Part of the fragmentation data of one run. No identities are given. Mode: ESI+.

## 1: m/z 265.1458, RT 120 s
99.0444:164 109.0656:161 120.0819:159 121.0995:111 138.0206:131 166.0762:217 180.0996:116 182.1145:98 219.1348:134 225.0820:98 240.1327:129 241.0844:189 247.0882:86 265.1424:999

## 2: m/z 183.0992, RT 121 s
93.0663:126 123.0800:146 125.0564:174 126.0581:58 131.9751:277 159.9670:564 165.0888:571 167.1109:156 167.1396:126 177.0189:148 181.0794:126 183.0980:999

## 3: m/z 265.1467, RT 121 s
101.1000:778 104.0486:480 139.0776:999 165.0862:947 175.0797:791 197.0482:830 202.1039:830 221.0767:454 221.1387:571 223.0741:636 223.1012:636 230.0986:519 235.1267:856 238.9515:584 241.9516:623 246.9916:675 249.1232:818 249.1856:480 258.0954:805 261.9333:908

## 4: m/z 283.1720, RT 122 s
89.0572:999 133.0832:818 145.0985:409 154.9596:401 161.0909:464 166.0688:472 167.1435:401 195.1210:519 199.1661:433 217.8959:503 242.1143:551 243.2314:401 246.2221:472 247.0718:456 263.1916:472 265.1574:763 266.1422:385 266.2594:425 267.1592:472 269.1208:378 281.1182:488 281.1387:441

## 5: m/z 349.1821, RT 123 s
123.0433:14 139.0348:15 141.0556:21 163.0222:17 166.0919:20 175.0503:16 185.0763:160 186.0815:22 201.0677:17 201.1628:15 220.1182:18 225.0775:16 239.1003:18 250.1489:19 251.1129:21 290.1611:15 293.1209:34 311.1248:18 327.1544:22 334.2978:16 347.1792:31 349.1812:999

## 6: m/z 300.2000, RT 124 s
133.0838:99 165.0864:38 183.1004:87 197.1283:52 203.0831:38 240.1513:67 242.9985:70 253.1814:116 257.2486:74 260.0366:50 265.1653:76 283.0254:147 283.1731:999 284.1753:104 290.0347:48 298.1861:87

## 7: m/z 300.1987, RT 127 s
89.0575:36 133.0834:103 177.1089:98 283.1746:999 284.1788:131

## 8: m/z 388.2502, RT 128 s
104.0385:64 114.9214:50 145.0504:58 171.0955:75 176.1290:76 177.1079:50 178.1152:55 207.0884:48 241.1413:45 246.0867:46 256.1056:80 257.0144:53 278.1195:61 283.1728:50 305.0520:60 317.0653:50 327.2024:119 371.2263:999 372.2372:196 373.2341:67 386.1129:48 386.2260:59

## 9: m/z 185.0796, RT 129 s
95.0100:121 98.0553:99 109.0668:156 110.0371:139 116.9713:69 123.0428:64 125.0903:116 125.1223:20 140.0694:134 143.0415:67 149.0925:179 153.0557:64 154.0608:131 162.0070:117 170.0571:67 185.0777:999

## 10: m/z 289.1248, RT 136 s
126.0884:206 132.1021:124 139.0358:96 143.0705:106 155.0262:112 167.0619:135 185.0843:147 188.0673:139 189.1381:79 203.1542:102 212.1265:98 213.1800:128 244.1461:261 249.0643:100 269.1079:102 271.1626:104 275.0149:67 280.9673:80 283.9968:171 287.1353:108 287.2027:69 289.1223:999

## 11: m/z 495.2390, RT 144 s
163.0431:41 168.0930:34 183.0682:46 195.0575:42 211.0756:44 233.0787:48 239.0979:56 251.1232:54 267.1359:52 279.1260:41 279.1698:44 280.1169:38 283.1456:141 295.1524:35 308.1601:38 397.0772:38 407.1846:40 437.2400:73 438.2494:54 477.1735:36 493.1621:44 495.2421:999

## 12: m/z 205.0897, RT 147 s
159.1114:255 161.0626:230 183.0747:999 183.2026:86 187.0868:284 205.0897:334

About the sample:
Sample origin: Homo sapiens
Instrument: maXis
Preparation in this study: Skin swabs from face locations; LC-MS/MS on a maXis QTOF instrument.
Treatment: Colgate facial cleanser
Material: facial skin swab
Time: day 1, 0 hours after first use
Project: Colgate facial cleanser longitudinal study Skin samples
